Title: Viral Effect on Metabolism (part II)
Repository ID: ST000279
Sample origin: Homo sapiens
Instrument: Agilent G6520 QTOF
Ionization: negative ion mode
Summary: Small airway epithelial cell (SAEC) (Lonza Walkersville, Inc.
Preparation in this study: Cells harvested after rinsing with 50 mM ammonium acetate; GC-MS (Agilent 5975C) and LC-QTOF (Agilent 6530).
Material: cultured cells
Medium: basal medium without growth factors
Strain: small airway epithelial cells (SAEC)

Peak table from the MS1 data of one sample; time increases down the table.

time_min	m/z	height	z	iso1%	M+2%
17.28	417.269	1.4e3	-	-	-
17.28	514.295	1.2e3	-	-	-
17.32	176.931	1.1e3	-	-	-
17.35	303.082	2.4e3	-	-	-
17.35	186.991	1.4e3	-	-	-
17.35	419.268	1.2e3	-	-	-
17.35	359.201	1.1e3	-	-	-
17.38	297.203	1.4e3	-	-	-
17.38	477.329	1.3e3	-	-	-
17.38	621.354	1.1e3	-	-	-
17.40	271.080	1.3e3	-	-	-
17.42	582.370	2.6e3	-	-	-
17.42	517.278	1.1e3	-	-	-
17.43	474.282	1.3e3	-	-	-
17.43	565.320	1.2e3	-	-	-
17.45	375.180	1.6e3	-	-	-
17.47	326.059	1.7e3	-	-	-
17.48	286.069	2.5e3	-	-	-
17.48	609.353	1.6e3	-	-	-
17.48	342.032	1.2e3	-	-	-
17.48	134.974	1.1e3	-	-	-
17.48	220.066	1.1e3	-	-	-
17.50	304.169	1.5e3	-	-	-
17.50	359.198	1.1e3	-	-	-
17.52	365.231	1.9e3	-	-	-
17.52	188.938	1.8e3	-	-	-
17.52	490.294	1.1e3	-	-	-
17.53	325.023	1.3e3	-	-	-
17.53	291.101	1.2e3	-	-	-
17.55	583.340	1.5e3	-	-	-
17.57	291.214	1.3e3	-	-	-
17.57	186.992	1.2e3	-	-	-
17.57	255.025	1.2e3	-	-	-
17.58	347.211	1.5e3	-	-	-
17.58	414.252	1.4e3	-	-	-
17.60	292.890	1.3e3	-	-	-
17.60	460.307	1.1e3	-	-	-
17.62	608.383	1.2e3	-	-	-
17.63	489.276	2.4e3	-	-	-
17.65	304.170	1.6e3	-	-	-
17.65	583.348	1.4e3	-	-	-
17.65	515.277	1.3e3	-	-	-
17.65	359.202	1.2e3	-	-	-
17.65	474.284	1.2e3	-	-	-
17.65	445.286	1.1e3	-	-	-
17.67	476.335	3.4e3	-	-	-
17.67	196.995	2.0e3	-	-	-
17.67	423.276	1.7e3	-	-	-
17.67	271.026	1.7e3	-	-	-
17.67	275.105	1.5e3	-	-	-
17.67	253.217	1.2e3	-	-	-
17.70	624.407	1.4e3	-	-	-
17.70	409.278	1.3e3	-	-	-
17.70	232.178	1.1e3	-	-	-
17.73	275.017	3.7e3	-	-	-
17.73	156.953	1.4e3	-	-	-
17.73	198.955	1.1e3	-	-	-
17.73	755.457	1.1e3	-	-	-
17.75	134.037	1.6e3	-	-	-
17.75	205.053	1.4e3	-	-	-
17.75	444.070	1.2e3	-	-	-
17.75	312.984	1.1e3	-	-	-
17.77	179.027	1.3e3	-	-	-
17.77	328.059	1.1e3	-	-	-
17.77	431.116	1.1e3	-	-	-
17.78	219.021	2.3e3	-	-	-
17.78	301.014	2.0e3	-	-	-
17.80	204.034	2.5e3	-	-	-
17.80	111.009	2.4e3	-	-	-
17.80	134.036	2.2e3	-	-	-
17.80	199.043	1.4e3	-	-	-
17.82	248.025	2.2e3	-	-	-
17.82	263.038	1.7e3	-	-	-
17.82	417.093	1.2e3	-	-	-
17.82	431.110	1.1e3	-	-	-
17.83	196.036	2.0e3	-	-	-
17.83	297.204	1.2e3	-	-	-
17.83	186.988	1.1e3	-	-	-
17.85	234.994	1.9e3	-	-	-
17.85	152.042	1.2e3	-	-	-
17.87	742.067	3.0e3	-	-	-
17.87	247.052	2.7e3	-	-	-
17.87	419.272	1.5e3	-	-	-
17.87	192.069	1.3e3	-	-	-
17.88	272.001	2.4e3	-	-	-
17.88	271.019	1.4e3	-	-	-
17.93	638.963	2.8e3	1	25	18
17.93	188.938	1.8e3	-	-	-
17.93	430.247	1.1e3	-	-	-
17.95	583.350	1.4e3	-	-	-
17.98	241.217	1.2e3	-	-	-
17.98	490.300	1.1e3	-	-	-
18.02	300.002	1.4e3	-	-	-
18.03	271.083	1.1e3	-	-	-
18.05	565.319	1.1e3	-	-	-
18.07	515.287	1.1e3	-	-	-
18.08	477.332	1.4e3	-	-	-
18.10	206.967	1.5e3	-	-	-
18.10	232.177	1.1e3	-	-	-
18.12	514.298	1.4e3	-	-	-
